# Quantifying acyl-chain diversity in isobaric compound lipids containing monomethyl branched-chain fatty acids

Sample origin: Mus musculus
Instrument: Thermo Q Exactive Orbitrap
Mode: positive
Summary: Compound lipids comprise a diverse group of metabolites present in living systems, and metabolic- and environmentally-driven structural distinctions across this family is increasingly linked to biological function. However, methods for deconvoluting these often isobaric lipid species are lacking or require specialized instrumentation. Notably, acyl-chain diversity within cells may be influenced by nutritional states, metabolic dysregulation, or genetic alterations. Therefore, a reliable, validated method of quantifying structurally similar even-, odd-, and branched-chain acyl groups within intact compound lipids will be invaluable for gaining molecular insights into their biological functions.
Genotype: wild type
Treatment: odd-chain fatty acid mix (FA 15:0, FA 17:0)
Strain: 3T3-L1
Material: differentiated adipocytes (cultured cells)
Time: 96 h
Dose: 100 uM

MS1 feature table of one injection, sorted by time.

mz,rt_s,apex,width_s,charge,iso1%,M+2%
822.7528,941,2.7e6,2,1,54,-
820.7373,941,2.6e6,2,1,56,-
848.7684,941,2.4e6,2,1,56,-
850.7831,941,1.7e6,2,1,55,24
846.7527,941,1.1e6,2,1,55,-
876.7999,941,9.3e5,2,1,57,-
818.7217,941,8.2e5,2,1,55,-
794.7215,941,7.5e5,2,1,55,-
874.7845,941,6.4e5,2,1,62,-
792.7054,941,4.5e5,2,1,57,-
796.7360,941,4.1e5,2,-,-,-
429.2394,942,3.6e6,98,-,-,-
822.7525,946,3.5e6,1,1,56,-
848.7684,946,3.3e6,1,1,55,-
820.7373,946,3.1e6,1,1,60,-
850.7829,946,2.3e6,1,1,47,23
846.7530,946,1.6e6,1,1,57,-
876.7996,946,1.1e6,1,1,62,-
818.7220,946,9.9e5,1,1,66,-
794.7214,946,9.5e5,1,1,50,-
874.7842,946,8.6e5,1,1,63,-
792.7056,946,6.5e5,1,1,50,-
796.7364,946,5.6e5,1,1,46,-
834.7533,946,3.7e5,1,1,60,-
836.7676,946,3.5e5,2,1,53,-
805.5486,947,9.9e5,89,1,23,-
824.7665,950,6.2e5,3,-,-,-
851.7875,950,6.2e5,3,-,-,-
822.7528,950,1.7e6,3,1,49,-
848.7686,950,1.6e6,3,1,55,-
820.7375,950,1.4e6,4,1,57,-
850.7834,950,1.2e6,3,-,-,-
846.7532,950,8.2e5,4,1,52,-
876.7997,950,7.0e5,3,1,56,-
818.7222,950,5.2e5,4,1,70,-
874.7849,950,4.7e5,4,1,66,-
794.7214,950,4.5e5,4,-,-,-
878.8126,950,3.6e5,2,-,-,-
850.7831,954,3.6e6,2,1,50,23
846.7531,954,2.3e6,1,1,60,-
876.7996,954,1.7e6,2,1,67,-
818.7221,954,1.6e6,1,1,60,-
874.7842,954,1.4e6,2,1,65,-
794.7218,954,1.3e6,2,1,58,-
792.7064,954,9.7e5,2,1,47,-
796.7370,954,7.5e5,2,-,-,-
836.7681,954,5.7e5,2,1,52,-
834.7530,954,5.0e5,2,-,-,-
902.8152,954,3.8e5,2,1,66,-
862.7841,954,3.5e5,4,1,76,-
904.8309,954,3.5e5,4,1,51,-
827.7074,954,3.5e5,3,1,46,-
368.4242,957,3.8e5,54,-,-,-
822.7527,958,1.8e6,2,1,57,-
820.7374,958,1.7e6,2,1,58,-
848.7683,958,1.6e6,2,1,65,-
850.7834,958,1.1e6,2,1,59,28
846.7530,958,8.2e5,2,1,57,-
876.7994,958,6.5e5,2,1,64,-
818.7220,958,5.9e5,2,1,65,-
794.7221,958,4.6e5,2,1,52,-
874.7848,958,4.6e5,2,-,-,-
822.7527,963,2.6e6,2,1,54,-
848.7685,963,2.3e6,2,1,56,-
820.7376,963,2.3e6,2,1,62,-
850.7833,963,1.7e6,2,1,56,28
846.7532,963,1.1e6,2,1,58,-
876.7997,963,9.4e5,2,1,59,-
818.7221,963,7.8e5,2,1,60,-
794.7216,963,7.0e5,2,1,44,-
874.7843,963,6.7e5,2,1,59,-
792.7064,963,4.3e5,2,1,49,-
796.7363,963,3.6e5,2,-,-,-
850.7832,965,3.5e6,2,1,53,23
846.7532,965,2.1e6,2,1,63,-
876.7997,965,1.7e6,2,1,55,-
818.7225,965,1.5e6,2,1,54,-
794.7215,965,1.4e6,2,1,51,-
874.7847,965,1.3e6,2,1,61,-
792.7066,965,8.9e5,2,1,51,-
796.7366,965,7.1e5,2,1,59,-
836.7681,965,5.3e5,2,1,55,-
834.7528,965,5.2e5,2,1,74,-
808.7366,965,4.0e5,3,-,-,-
862.7846,965,4.0e5,2,1,48,-
872.7681,965,3.7e5,3,-,-,-
902.8152,965,3.5e5,2,-,-,-
850.7831,975,4.2e6,2,1,55,23
846.7535,975,2.6e6,2,1,58,-
876.7997,975,2.1e6,2,1,60,-
818.7224,975,1.9e6,2,1,52,-
874.7842,975,1.6e6,2,1,58,-
794.7217,975,1.6e6,2,1,54,-
792.7062,975,1.0e6,2,1,59,-
796.7368,975,7.9e5,2,1,52,-
836.7679,975,6.6e5,2,1,52,-
834.7536,975,6.5e5,2,1,47,-
902.8159,975,4.6e5,3,1,66,-
872.7681,975,4.4e5,2,1,53,-
862.7841,975,4.2e5,2,1,71,-
808.7370,975,4.1e5,2,1,57,-
829.7969,975,4.0e5,3,1,54,-
549.4867,975,3.5e5,3,-,-,-
822.7528,979,1.4e6,3,1,53,-
850.7835,979,1.1e6,3,-,-,-
849.7722,979,8.3e5,3,-,-,-
818.7221,979,4.1e5,3,-,-,-
794.7215,979,3.5e5,3,-,-,-
821.7408,980,7.1e5,3,-,-,-
846.7529,980,5.4e5,3,-,-,-
850.7832,984,4.1e6,2,1,53,23
846.7532,984,2.5e6,2,1,58,-
876.7996,984,2.2e6,2,1,60,-
818.7222,984,1.9e6,2,1,56,-
874.7841,984,1.5e6,2,1,60,-
794.7217,984,1.5e6,2,1,57,-
801.5516,984,1.4e6,10,-,-,-
792.7063,984,1.1e6,3,1,53,-
796.7363,984,8.3e5,3,1,45,-
836.7683,984,6.4e5,3,1,53,-
862.7845,984,4.4e5,4,-,-,-
827.7074,984,4.0e5,2,1,40,-
825.6933,984,3.8e5,2,1,61,-
853.7242,984,3.6e5,3,1,57,-
777.2317,985,3.7e5,12,-,-,-
822.4807,986,6.4e5,10,-,-,-
829.5841,986,6.8e5,9,1,59,-
802.5547,986,7.5e5,9,-,-,-
219.1739,986,5.3e5,10,-,-,-
823.4838,986,3.7e5,10,1,36,-
846.7533,987,3.9e6,2,1,61,-
876.7992,987,3.3e6,2,1,56,-
818.7226,987,2.6e6,2,1,62,-
874.7843,987,2.4e6,2,1,57,-
794.7218,987,2.3e6,2,1,48,-
792.7065,987,1.5e6,2,1,53,-
796.7364,987,1.2e6,3,1,54,-
834.7531,987,8.7e5,2,1,65,-
872.7680,987,6.4e5,5,-,-,-
902.8156,987,6.2e5,2,-,-,-
862.7839,987,6.2e5,2,-,-,-
808.7371,987,6.0e5,3,-,-,-
904.8296,987,5.9e5,3,1,50,-
837.7722,987,5.5e5,3,-,-,-
825.6934,987,4.7e5,2,-,-,-
549.4864,987,4.7e5,2,-,-,-
827.7080,987,3.9e5,2,1,56,-
853.7238,987,3.7e5,3,1,73,-
821.7411,990,2.4e6,2,-,-,-
794.7215,990,1.2e6,2,-,-,-
847.7566,990,1.2e6,2,-,-,-
792.7064,990,7.9e5,3,1,52,-
819.7251,990,7.8e5,2,-,-,-
776.2310,990,4.9e5,12,-,-,-
808.7374,990,3.8e5,3,-,-,-
822.7527,994,4.2e6,2,1,52,-
848.7684,994,3.7e6,3,1,59,-
820.7375,994,3.5e6,3,1,59,-
850.7834,994,2.6e6,3,1,51,28
846.7534,994,1.6e6,3,1,65,-
876.7998,994,1.4e6,3,1,56,-
818.7223,994,1.1e6,3,1,53,-
874.7847,994,1.1e6,2,1,56,-
794.7216,994,9.6e5,3,1,50,-
792.7060,994,5.6e5,3,1,58,-
796.7358,994,5.5e5,3,-,-,-
836.7681,994,4.7e5,3,-,-,-
834.7531,994,4.2e5,2,1,50,-
465.3760,999,1.5e6,192,-,-,-
450.3568,1000,3.7e6,192,1,32,-
435.3212,1002,1.1e6,191,-,-,-
441.2965,1002,4.5e5,57,1,27,-
338.3409,1002,1.2e6,10,1,26,-
360.3227,1002,4.7e5,6,1,26,-
822.7529,1004,2.3e6,2,1,51,-
848.7686,1004,2.2e6,2,1,54,-
820.7377,1004,2.1e6,2,1,52,-
850.7840,1004,1.7e6,2,1,52,23
824.7669,1004,1.0e6,2,1,45,18
876.8001,1004,9.6e5,2,1,54,-
846.7535,1004,9.5e5,2,1,58,-
818.7224,1004,6.7e5,2,1,58,-
874.7849,1004,6.6e5,2,1,55,-
794.7218,1004,5.6e5,2,-,-,-
792.7063,1004,3.5e5,2,-,-,-
822.7528,1006,2.3e6,2,1,51,-
820.7377,1006,2.3e6,2,1,54,-
848.7687,1006,1.9e6,2,1,62,-
850.7834,1006,1.4e6,2,1,50,-
846.7537,1006,1.1e6,2,1,58,-
818.7224,1006,7.9e5,2,1,51,-
876.8001,1006,6.9e5,2,-,-,-
794.7218,1006,6.6e5,2,1,48,-
874.7843,1006,5.2e5,2,1,68,-
792.7063,1006,4.8e5,2,1,43,-
822.7530,1010,1.7e6,2,1,51,-
848.7690,1010,1.6e6,2,1,55,-
820.7377,1010,1.4e6,1,1,56,-
824.7670,1010,8.1e5,1,1,40,15
850.7836,1010,1.3e6,1,1,52,29
846.7531,1010,6.3e5,1,1,61,-
876.7998,1010,6.1e5,1,1,64,-
874.7846,1010,4.4e5,1,1,61,-
818.7224,1010,4.1e5,1,1,58,-
794.7217,1010,3.8e5,1,1,61,-
878.8134,1010,3.7e5,1,1,49,-
822.7525,1015,4.0e6,2,1,50,-
848.7688,1015,3.4e6,2,1,59,-
820.7377,1015,3.3e6,2,1,54,-
850.7834,1015,2.7e6,2,1,52,24
846.7534,1015,1.5e6,2,1,56,-
876.7998,1015,1.4e6,2,1,52,-
818.7222,1015,1.0e6,2,1,55,-
874.7850,1015,9.6e5,2,1,66,-
794.7217,1015,8.8e5,2,1,57,-
878.8127,1015,6.6e5,2,1,49,18
792.7062,1015,6.1e5,3,1,49,-
796.7366,1015,5.0e5,3,1,47,-
836.7685,1015,4.0e5,2,1,63,-
834.7531,1015,3.9e5,3,1,55,-
419.3147,1017,9.1e5,108,-,-,-
433.3307,1018,3.9e5,93,-,-,-
820.7379,1019,3.7e6,2,1,55,-
848.7688,1019,3.7e6,2,1,60,-
850.7834,1019,2.8e6,2,1,50,23
846.7536,1019,1.7e6,2,1,60,-
876.8000,1019,1.4e6,2,1,60,-
818.7227,1019,1.1e6,2,1,64,-
794.7220,1019,1.1e6,2,1,53,-
874.7848,1019,1.0e6,2,1,64,-
792.7063,1019,6.8e5,2,1,53,-
796.7367,1019,6.2e5,2,1,50,-
834.7531,1019,4.5e5,2,1,51,-
836.7684,1019,3.9e5,2,1,68,-
822.7534,1028,2.2e6,2,1,51,-
820.7381,1028,2.0e6,2,1,54,-
848.7690,1028,1.9e6,2,1,56,-
850.7840,1028,1.6e6,2,1,55,28
824.7676,1028,9.7e5,2,1,47,-
846.7539,1028,8.4e5,2,1,66,-
876.7998,1028,8.2e5,2,-,-,-
818.7228,1028,6.8e5,3,1,59,-
874.7852,1028,5.4e5,2,1,69,-
794.7223,1028,4.9e5,2,-,-,-
878.8139,1028,4.0e5,2,-,-,-
792.7065,1028,3.6e5,3,1,61,-
822.7531,1032,4.0e6,1,1,53,-
848.7688,1032,3.6e6,1,1,58,-
820.7381,1032,3.3e6,1,1,59,-
850.7835,1032,2.6e6,1,1,54,27
846.7536,1032,1.5e6,1,1,57,-
876.8003,1032,1.4e6,1,1,61,-
874.7850,1032,1.0e6,1,1,60,-
818.7227,1032,1.0e6,1,1,61,-
794.7222,1032,9.9e5,1,1,51,-
792.7067,1032,5.9e5,1,1,54,-
796.7371,1032,5.1e5,1,1,49,-
836.7683,1032,4.3e5,1,-,-,-
846.7540,1036,4.4e5,2,-,-,-
822.7530,1042,2.9e6,2,1,52,-
820.7378,1042,2.5e6,2,1,56,-
848.7689,1042,2.5e6,2,1,61,-
850.7837,1042,2.0e6,2,1,53,26
846.7535,1042,1.2e6,2,1,56,-
876.7997,1042,1.0e6,2,1,56,-
818.7225,1042,8.3e5,2,1,53,-
874.7848,1042,7.6e5,2,1,49,-
794.7221,1042,7.1e5,2,1,55,-
792.7064,1042,4.4e5,2,1,60,-
796.7368,1042,4.0e5,2,1,53,-
822.7531,1045,1.7e6,2,1,53,-
848.7688,1045,1.5e6,2,-,-,-
820.7379,1045,1.4e6,2,1,56,-
850.7838,1045,1.2e6,2,1,56,-
846.7535,1045,6.4e5,2,-,-,-
852.2491,1045,4.5e5,9,-,-,-
877.8033,1045,3.8e5,2,-,-,-
850.2501,1046,6.7e5,9,1,80,-
752.5213,1049,6.2e5,8,1,46,14
822.7530,1053,2.2e6,2,1,52,-
848.7690,1053,2.0e6,2,1,59,-
820.7379,1053,1.8e6,2,1,63,-
850.7837,1053,1.5e6,2,1,55,27
824.7673,1053,1.0e6,2,1,48,13
846.7536,1053,8.8e5,2,1,68,-
876.8001,1053,7.9e5,2,1,60,-
818.7224,1053,6.2e5,2,1,54,-
794.7221,1053,6.1e5,2,1,46,-
874.7853,1053,5.1e5,2,1,74,-
792.7067,1053,3.6e5,2,1,47,-
687.5427,1055,7.0e5,8,1,40,-
690.5059,1056,6.4e5,15,-,-,-
800.5191,1056,5.2e5,8,1,53,-
778.5371,1057,3.1e6,7,1,50,-
728.5216,1058,6.7e5,10,1,51,14
822.7533,1061,2.0e6,2,1,55,-
848.7688,1061,1.9e6,2,1,60,-
820.7380,1061,1.6e6,2,1,56,-
850.7837,1061,1.4e6,2,1,56,27
824.7671,1061,9.6e5,2,1,43,12
876.8001,1061,7.7e5,2,1,57,-
846.7533,1061,7.5e5,2,1,60,-
874.7853,1061,5.6e5,2,1,61,-
794.7225,1061,4.4e5,2,1,57,-
818.7225,1061,4.2e5,2,1,63,-
716.5216,1062,2.3e6,9,1,41,11
780.5394,1064,9.4e5,12,1,42,13
717.5536,1067,1.1e6,8,1,44,11
739.5355,1068,3.5e5,8,1,44,-
427.3776,1068,3.4e6,7,1,28,-
449.3596,1068,1.1e6,7,-,-,-
472.4352,1069,2.0e6,7,1,30,6
469.3281,1069,1.6e6,38,1,31,-
444.4039,1069,4.6e5,8,1,28,-
534.4510,1069,4.3e5,44,-,-,-
315.2523,1069,4.9e5,10,1,21,-
447.3460,1070,4.2e6,42,1,30,-
822.7528,1071,4.2e6,2,1,52,-
492.4039,1071,4.1e6,211,1,34,-
848.7686,1071,3.7e6,2,1,56,-
820.7377,1071,3.7e6,2,1,53,-
850.7836,1071,2.7e6,2,1,55,23
824.7671,1071,1.9e6,2,1,43,13
846.7535,1071,1.6e6,2,1,58,-
876.7997,1071,1.5e6,2,1,56,-
818.7225,1071,1.2e6,2,1,50,-
794.7217,1071,1.1e6,2,1,46,-
874.7845,1071,1.1e6,2,1,65,-
792.7066,1071,6.5e5,2,1,60,-
796.7366,1071,5.9e5,2,1,47,-
547.4714,1071,5.0e5,6,-,-,-
836.7677,1071,4.7e5,2,-,-,-
859.6050,1071,4.7e5,30,-,-,-
834.7533,1071,4.3e5,2,1,52,-
758.4721,1074,8.4e5,7,1,45,12
780.4542,1074,4.6e5,8,1,41,12
736.4901,1075,2.9e6,7,1,48,16
520.4353,1075,4.5e5,44,1,37,-
822.7531,1075,1.5e6,2,1,52,-
820.7381,1075,1.3e6,3,1,59,-
850.7837,1075,1.1e6,3,1,51,24
876.8001,1075,6.2e5,3,1,48,-
778.5371,1075,6.1e5,8,1,48,-
846.7532,1075,6.1e5,3,1,58,-
874.7851,1075,4.1e5,3,1,56,-
818.7224,1075,4.0e5,3,1,63,-
794.7222,1075,3.8e5,3,1,58,-
848.7687,1076,1.3e6,3,1,61,-
822.7531,1080,2.3e6,3,1,53,-
848.7689,1080,2.1e6,3,1,59,-
820.7378,1080,2.0e6,3,1,56,-
850.7838,1080,1.6e6,3,1,58,24
846.7532,1080,9.5e5,3,1,60,-
876.8005,1080,8.0e5,3,1,65,-
874.7849,1080,6.0e5,3,1,60,-
818.7223,1080,5.8e5,3,1,65,-
794.7220,1080,5.8e5,3,1,54,-
792.7065,1080,3.5e5,3,1,64,-
678.5057,1081,2.8e6,7,1,40,9
512.5030,1081,2.4e6,7,1,35,7
697.5245,1081,1.7e6,7,1,47,10
700.4877,1081,4.3e5,7,1,39,10
826.5344,1082,5.4e5,9,-,-,-
506.4196,1082,5.1e5,38,-,-,-
804.5513,1083,3.6e6,10,1,46,16
429.3719,1084,4.4e5,8,1,30,-
788.5191,1085,1.0e6,8,1,49,15
339.2886,1086,8.1e5,14,-,-,-
311.2574,1087,7.5e5,11,1,23,-
822.7529,1088,1.4e6,2,1,51,-
716.5213,1088,1.3e6,9,1,43,12
820.7377,1088,1.2e6,2,1,54,-
848.7687,1088,1.2e6,2,1,59,-
850.7838,1088,9.2e5,3,1,55,29
846.7534,1088,6.8e5,2,1,52,-
824.7665,1088,6.2e5,2,-,-,-
876.8001,1088,4.8e5,3,1,61,-
818.7224,1088,4.2e5,2,1,52,-
874.7845,1088,3.9e5,2,1,52,-
794.7214,1088,3.8e5,3,-,-,-
794.4912,1088,7.2e5,6,1,40,8
742.4785,1088,4.4e5,7,1,49,15
784.4615,1088,3.6e5,6,1,51,32
792.5527,1090,1.5e6,8,1,47,-
822.7525,1091,1.4e6,3,1,52,-
848.7691,1091,1.3e6,3,1,59,-
820.7369,1091,1.0e6,3,1,74,-
924.2686,1091,1.0e6,7,1,74,71
850.7833,1091,9.8e5,3,1,61,-
846.7531,1091,5.4e5,3,1,65,-
705.5511,1091,5.3e5,5,1,36,10
876.7983,1091,5.3e5,3,-,-,-
776.5185,1091,4.9e5,9,1,50,-
739.5119,1091,4.7e5,6,1,43,-
818.7219,1091,3.9e5,2,-,-,-
874.7832,1091,3.9e5,3,-,-,-
1434.0473,1093,3.5e5,6,-,-,-
810.4778,1093,4.7e5,17,-,-,-
1431.0890,1093,4.1e5,5,1,119,56
820.5063,1094,1.2e6,11,-,-,-
